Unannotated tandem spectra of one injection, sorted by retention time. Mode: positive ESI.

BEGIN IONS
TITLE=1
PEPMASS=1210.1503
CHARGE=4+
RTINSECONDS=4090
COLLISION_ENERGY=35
557.5024 7
699.4716 7
771.4860 7
999.0665 7
1054.4749 5
1103.5941 33
1139.0356 5
1141.5354 14
1168.9299 7
1173.8082 16
1191.2197 19
1191.9949 9
1252.4529 11
1261.0269 13
1261.8831 11
1350.5226 37
1381.2938 17
1393.7170 24
1399.7823 13
1425.8300 8
1426.8956 12
1451.2166 7
1470.6650 8
1475.8896 100
1477.1733 11
1478.4413 6
1756.1442 15
1866.4603 11
END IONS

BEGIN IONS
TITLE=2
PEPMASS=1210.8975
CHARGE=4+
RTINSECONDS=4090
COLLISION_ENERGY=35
1054.3618 10
1055.5502 5
1103.4390 7
1163.8052 9
1250.0786 5
1255.8784 4
1262.0441 50
1356.3210 14
1393.9988 40
1421.7184 5
1427.7549 17
1464.7572 6
1470.3763 7
1470.9855 31
1476.7756 100
END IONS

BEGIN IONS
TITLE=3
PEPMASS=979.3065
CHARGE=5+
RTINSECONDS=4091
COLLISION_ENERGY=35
590.6123 32
634.2461 38
702.3564 36
703.0906 34
753.0349 51
831.1275 45
885.8611 24
894.6032 62
946.2837 29
951.3035 37
960.3728 40
961.2490 34
962.9500 24
1044.6138 25
1059.1298 27
1073.8151 54
1110.3640 71
1116.6875 79
1121.1980 53
1156.1462 71
1156.7709 24
1157.4023 32
1182.3973 23
1183.4912 35
1189.4558 60
1191.7771 100
1192.9523 29
1195.2676 40
1320.0931 82
1320.9440 84
1385.8079 27
1393.8473 92
1394.6910 25
1478.2260 24
1486.7499 89
1487.5941 74
END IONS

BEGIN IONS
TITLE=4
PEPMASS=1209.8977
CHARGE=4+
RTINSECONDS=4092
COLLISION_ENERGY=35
410.2933 6
526.0699 7
573.3595 7
632.0231 7
730.5432 6
753.4664 7
819.0252 20
894.8188 8
992.7211 5
1037.4170 7
1054.5320 8
1105.7932 14
1180.4381 9
1191.8160 6
1252.3687 8
1258.4038 5
1260.9851 4
1340.1012 13
1348.2760 9
1355.1117 5
1393.1617 16
1395.3744 5
1451.1149 5
1459.8314 6
1464.7018 16
1476.1300 100
1479.1139 7
1558.4343 7
1716.6530 4
1764.8634 7
1919.2489 6
END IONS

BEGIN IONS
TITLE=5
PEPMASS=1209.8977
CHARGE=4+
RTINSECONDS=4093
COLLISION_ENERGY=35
1054.2035 9
1054.9109 5
1164.0437 10
1262.0154 46
1356.3794 11
1394.0214 20
1421.9784 5
1427.7531 25
1470.6954 27
1476.8424 100
END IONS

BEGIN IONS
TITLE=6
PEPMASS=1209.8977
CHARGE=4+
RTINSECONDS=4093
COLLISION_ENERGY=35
410.2703 8
1054.5948 7
1103.5277 5
1164.0209 6
1256.0488 11
1262.1110 44
1263.0795 5
1356.5625 8
1394.2001 29
1421.9626 4
1427.7731 12
1428.4594 6
1464.8658 7
1471.1820 23
1476.4371 5
1477.0492 100
END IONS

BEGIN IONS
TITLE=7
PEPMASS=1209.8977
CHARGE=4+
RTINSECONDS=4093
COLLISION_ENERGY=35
538.4552 21
738.6417 43
753.3531 67
866.0322 16
915.6288 35
1047.3855 30
1063.9554 35
1146.7751 18
1158.8428 14
1192.4791 25
1260.9806 29
1356.3505 41
1398.8503 61
1426.8849 24
1429.7384 38
1476.3563 100
1800.4159 27
1879.0643 25
END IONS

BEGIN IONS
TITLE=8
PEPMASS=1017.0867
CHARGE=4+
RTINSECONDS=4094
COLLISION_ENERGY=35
548.4354 46
576.2976 28
641.4080 21
645.5916 21
651.1997 21
661.8931 25
720.1207 38
737.0671 23
809.0380 50
892.7605 28
967.7349 28
971.4010 32
988.9221 63
999.2937 51
1000.5164 44
1005.6599 19
1063.6646 49
1075.5969 40
1120.2596 74
1153.8020 30
1155.8470 100
1183.4238 32
1225.9520 46
1269.1904 83
END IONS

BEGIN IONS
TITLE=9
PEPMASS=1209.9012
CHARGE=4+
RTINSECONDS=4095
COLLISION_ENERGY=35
1054.4785 8
1103.3546 8
1255.9681 5
1262.0010 46
1356.2485 7
1394.1091 29
1427.8109 21
1470.8457 24
1476.8112 100
END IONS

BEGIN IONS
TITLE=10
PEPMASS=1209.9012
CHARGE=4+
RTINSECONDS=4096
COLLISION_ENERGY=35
1054.5258 12
1055.6298 5
1163.8855 6
1256.1455 13
1262.0392 27
1262.6653 10
1356.4285 7
1357.0341 6
1394.2701 25
1427.9640 17
1465.0360 4
1470.9709 24
1476.9551 100
END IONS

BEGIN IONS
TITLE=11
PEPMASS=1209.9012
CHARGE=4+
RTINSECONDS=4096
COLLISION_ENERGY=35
579.1221 10
1096.2546 6
1102.6719 11
1191.4470 7
1222.5481 13
1249.1929 21
1387.1971 16
1469.8900 28
1476.0027 100
1551.5092 21
END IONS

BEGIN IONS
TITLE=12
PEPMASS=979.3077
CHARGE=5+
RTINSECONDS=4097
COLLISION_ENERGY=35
591.1295 25
619.2731 29
634.2071 19
654.9033 24
702.6331 37
751.5090 23
753.0910 32
831.2028 35
885.4830 21
893.7293 27
894.8128 49
942.2195 25
945.8745 23
960.1238 51
961.5713 25
1059.5647 24
1073.2815 23
1117.0631 37
1121.4082 75
1156.1577 80
1156.9684 59
1182.1355 21
1182.9041 34
1183.6907 28
1189.6816 35
1190.4446 21
1191.8320 66
1192.7701 22
1195.5146 20
1311.3838 40
1320.0057 70
1320.7828 98
1393.5289 63
1394.5449 68
1486.7977 100
1487.6791 77
END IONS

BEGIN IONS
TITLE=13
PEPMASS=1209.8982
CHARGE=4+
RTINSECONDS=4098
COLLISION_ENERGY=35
1054.5133 6
1255.8696 7
1262.0618 20
1356.4655 10
1394.2821 21
1427.8473 21
1465.0219 5
1470.9443 20
1476.9747 100
END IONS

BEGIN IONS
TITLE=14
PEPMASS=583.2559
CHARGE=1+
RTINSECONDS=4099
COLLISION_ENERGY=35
269.1861 7
297.1879 100
299.0555 10
539.4490 6
565.3317 24
END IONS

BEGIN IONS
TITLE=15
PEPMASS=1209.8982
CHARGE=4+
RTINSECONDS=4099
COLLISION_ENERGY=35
792.3903 29
885.7069 27
915.7606 23
1003.4313 18
1054.7003 47
1091.5200 31
1114.5320 31
1163.9128 20
1191.0713 69
1191.9321 22
1194.4882 38
1261.1176 100
1368.9502 27
1419.7983 73
1427.0227 57
1475.8361 67
1477.9945 40
1849.4257 54
END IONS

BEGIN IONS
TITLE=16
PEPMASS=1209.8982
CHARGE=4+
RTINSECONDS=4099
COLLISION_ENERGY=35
1054.6960 7
1055.6659 4
1103.4529 4
1262.3658 28
1356.6041 10
1394.0450 4
1394.7037 14
1422.1198 4
1428.0521 10
1428.6782 8
1465.3190 6
1471.2574 26
1477.2083 100
END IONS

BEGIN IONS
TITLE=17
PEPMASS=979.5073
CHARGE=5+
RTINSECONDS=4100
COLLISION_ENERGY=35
590.6749 18
596.8688 26
619.2376 21
634.3962 33
702.6694 36
753.1902 48
809.8973 29
830.9747 23
860.9573 27
894.5397 28
946.4589 19
960.0148 35
961.1365 23
1059.0449 18
1073.3062 20
1080.1478 31
1110.3442 42
1116.5840 27
1117.2258 61
1121.5789 54
1155.9143 57
1156.7297 86
1182.6791 23
1189.8931 26
1190.6132 22
1191.9899 74
1195.7703 19
1311.7206 18
1319.5701 30
1320.5493 100
1321.2892 22
1384.8673 19
1393.6903 50
1394.4374 31
1486.6196 36
1487.5026 70
END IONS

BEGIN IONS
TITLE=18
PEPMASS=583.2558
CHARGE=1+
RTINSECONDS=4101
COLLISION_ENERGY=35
269.2328 6
297.2021 100
299.3134 10
539.4352 5
565.4163 22
END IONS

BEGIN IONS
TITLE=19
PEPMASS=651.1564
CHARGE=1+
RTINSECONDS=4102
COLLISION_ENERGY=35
271.0537 100
272.1716 38
434.0989 4
519.1644 56
520.2568 41
565.0813 4
566.1662 4
END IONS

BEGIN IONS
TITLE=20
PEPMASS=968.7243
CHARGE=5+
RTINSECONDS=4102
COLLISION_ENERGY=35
590.9445 8
634.8698 6
640.2399 8
656.6094 4
782.4833 7
860.8458 6
873.0379 22
879.9603 4
905.1552 5
909.8648 38
935.3582 6
946.5866 83
949.6042 4
950.5976 8
1015.3165 5
1017.5607 6
1037.5616 6
1040.7291 4
1045.9728 7
1054.5701 8
1071.0022 31
1091.9121 5
1103.2213 100
1107.7231 32
1120.0747 6
1164.3862 4
1261.3409 27
1262.1760 10
1294.1434 14
1332.6901 6
1349.6371 7
1360.8656 5
1775.7078 5
END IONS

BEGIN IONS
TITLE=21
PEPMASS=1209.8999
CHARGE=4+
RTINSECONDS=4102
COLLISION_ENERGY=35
1054.3468 7
1055.5610 5
1256.4233 7
1261.9146 12
1262.5554 21
1356.8885 7
1394.3698 28
1427.8882 10
1428.5070 11
1471.1306 24
1477.2126 100
END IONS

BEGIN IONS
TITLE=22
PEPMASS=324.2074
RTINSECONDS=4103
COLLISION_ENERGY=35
268.2270 100
END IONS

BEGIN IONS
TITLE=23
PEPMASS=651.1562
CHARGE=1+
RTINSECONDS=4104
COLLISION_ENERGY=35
271.1176 100
433.1561 6
519.1298 67
565.1971 6
END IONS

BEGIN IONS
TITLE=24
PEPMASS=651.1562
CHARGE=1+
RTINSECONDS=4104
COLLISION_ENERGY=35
271.0770 100
272.1208 36
433.1516 5
519.1791 53
520.1074 32
565.1917 5
END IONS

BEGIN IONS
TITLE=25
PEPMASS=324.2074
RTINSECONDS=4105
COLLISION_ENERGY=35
268.1332 100
END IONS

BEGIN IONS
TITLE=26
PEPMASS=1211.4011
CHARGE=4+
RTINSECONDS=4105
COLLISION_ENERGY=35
410.2970 5
1055.5078 6
1256.1221 6
1262.2371 42
1356.7936 12
1394.1757 22
1394.7972 20
1428.1871 24
1471.1816 22
1477.1930 100
END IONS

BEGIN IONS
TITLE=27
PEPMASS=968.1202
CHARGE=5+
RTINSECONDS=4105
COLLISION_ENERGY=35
384.4705 4
493.1193 6
526.3931 9
771.0217 8
844.4719 5
860.4307 8
861.5248 11
902.8433 12
935.1391 10
939.5710 14
946.2703 29
949.1370 8
950.8768 6
988.3624 8
1045.5372 4
1070.8317 22
1073.0518 9
1101.3818 11
1102.9299 100
1103.5690 7
1106.9729 15
1110.0682 5
1113.7100 5
1375.5342 6
1431.9723 6
END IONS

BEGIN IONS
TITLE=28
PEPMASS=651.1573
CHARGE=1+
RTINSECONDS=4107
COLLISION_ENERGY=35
271.1041 100
433.1976 6
475.1954 4
519.2258 65
565.2753 6
END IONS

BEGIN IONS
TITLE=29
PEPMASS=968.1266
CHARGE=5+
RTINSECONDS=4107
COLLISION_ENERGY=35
545.7806 9
557.4933 5
695.6764 7
755.1987 17
797.3522 6
806.6143 11
830.7872 6
831.8270 8
860.8516 53
909.7983 11
939.4861 14
950.6496 23
951.7961 16
959.5809 8
981.2988 10
987.3598 13
992.2416 17
1020.1030 11
1044.0664 13
1045.6533 27
1046.7881 14
1070.6537 18
1099.8705 12
1103.1608 100
1108.5583 7
1129.2653 23
1164.5284 15
1165.2811 12
1188.9126 14
1261.4567 67
1275.4122 9
1293.3378 10
1375.5901 6
1505.0188 12
END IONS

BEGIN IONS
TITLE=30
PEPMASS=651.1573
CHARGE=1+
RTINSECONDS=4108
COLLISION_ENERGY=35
271.1057 100
272.1919 37
519.2086 59
520.2668 34
565.1759 4
END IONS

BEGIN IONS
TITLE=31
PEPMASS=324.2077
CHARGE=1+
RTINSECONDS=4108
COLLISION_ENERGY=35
268.1380 100
END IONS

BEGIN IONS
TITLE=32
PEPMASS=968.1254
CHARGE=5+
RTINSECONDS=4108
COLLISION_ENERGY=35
356.7535 11
410.4890 6
619.4633 9
654.6148 11
717.8392 7
752.4393 7
793.3746 6
806.5337 6
843.2968 7
873.4343 6
910.2076 6
914.4771 5
917.5969 6
929.7564 6
935.2490 19
946.6352 63
951.0813 12
992.8704 8
1045.6908 48
1048.0812 8
1054.7202 5
1066.1350 6
1102.6140 11
1103.2896 100
1107.6602 25
1120.7554 7
1261.4854 15
1262.2896 13
1293.8223 6
1375.8179 8
1394.2393 12
1663.8494 5
END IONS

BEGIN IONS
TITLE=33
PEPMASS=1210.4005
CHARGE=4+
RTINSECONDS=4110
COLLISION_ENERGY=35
410.2452 7
658.4146 5
960.2394 7
1054.5941 19
1087.5637 6
1102.2128 7
1164.4757 6
1191.8118 8
1248.8511 6
1249.9917 15
1255.4293 13
1261.7135 19
1263.9645 6
1375.5858 5
1387.6604 7
1393.7721 43
1427.5315 17
1461.1854 7
1470.3776 35
1471.2137 9
1476.4510 100
1619.4950 5
1737.5338 4
1844.3217 6
END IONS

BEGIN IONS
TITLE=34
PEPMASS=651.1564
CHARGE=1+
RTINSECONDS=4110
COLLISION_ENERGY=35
271.0971 100
433.1382 6
475.1443 5
519.1603 73
565.1646 5
END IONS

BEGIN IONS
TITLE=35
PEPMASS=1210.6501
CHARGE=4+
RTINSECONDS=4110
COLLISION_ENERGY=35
1054.6461 9
1102.9434 11
1255.9518 11
1261.3826 12
1261.9878 43
1332.3275 7
1350.3092 6
1356.3198 15
1393.8525 38
1427.5610 22
1470.5131 17
1471.4658 6
1476.0724 5
1476.7113 100
1477.8698 4
END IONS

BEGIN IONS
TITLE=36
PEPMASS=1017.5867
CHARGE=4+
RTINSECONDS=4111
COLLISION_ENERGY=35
371.5922 20
510.8911 29
518.9980 37
615.6970 24
700.8411 29
731.5067 37
742.4376 63
777.9778 76
832.4830 20
855.6306 29
880.7462 83
887.6532 37
948.3893 39
985.1888 39
999.3153 39
1027.0471 37
1063.6760 34
1076.7979 41
1170.0247 29
1212.3723 37
1247.4502 29
1259.2802 100
1268.6097 74
1288.4446 51
1290.4056 68
1297.1348 34
1305.7960 41
1352.6552 61
1369.1644 44
END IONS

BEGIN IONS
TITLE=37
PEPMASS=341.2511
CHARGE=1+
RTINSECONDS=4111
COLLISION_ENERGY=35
247.2229 5
323.2386 100
END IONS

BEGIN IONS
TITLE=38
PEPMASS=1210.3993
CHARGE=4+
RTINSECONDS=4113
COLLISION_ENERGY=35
410.1707 6
557.5179 12
658.7212 7
960.2136 6
1054.5005 20
1103.1392 9
1114.4764 4
1154.1663 4
1155.9636 5
1157.2753 5
1161.8315 4
1163.6713 11
1168.5815 5
1192.2329 9
1255.8391 5
1261.0725 9
1261.7919 13
1356.3475 11
1393.7604 51
1421.0077 4
1421.7030 8
1427.2933 4
1451.6101 4
1454.7754 5
1460.0360 10
1464.3572 5
1470.4292 39
1476.5541 100
1484.0127 6
1488.7053 5
1566.5890 7
1595.8710 4
END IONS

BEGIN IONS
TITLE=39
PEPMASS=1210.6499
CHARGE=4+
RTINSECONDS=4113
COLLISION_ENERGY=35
1054.2234 10
1055.0977 5
1103.2107 11
1126.8572 5
1163.8594 5
1255.5004 5
1256.2507 10
1261.8262 44
1356.5695 8
1393.8331 30
1421.5939 5
1427.7787 14
1470.5900 25
1471.4210 4
1476.6288 100
1477.7230 5
END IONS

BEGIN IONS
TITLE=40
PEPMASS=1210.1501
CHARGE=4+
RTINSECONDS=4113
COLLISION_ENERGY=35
410.3839 7
618.9999 13
753.0624 32
777.4659 11
920.2455 6
1033.0308 8
1047.7393 6
1053.2891 7
1054.4059 7
1163.1960 31
1173.5157 20
1179.5155 13
1189.8447 12
1255.0564 15
1261.4066 26
1338.1371 10
1355.8866 10
1367.3831 8
1426.5651 9
1427.3827 11
1450.7521 12
1464.1735 13
1476.1875 100
1484.9888 10
1541.8002 16
1587.6205 15
1891.9293 7
END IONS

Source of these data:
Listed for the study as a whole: Petroselinum crispum, blank sample
Acquired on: LTQ-FT (Thermo Fisher Scientific)
Run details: cultivar: Paramount; tissue: shoot; treatment: cultivation shelf grown, 34S labeled; organism: Petroselinum crispum
Project: LC-MS analysis of parsley
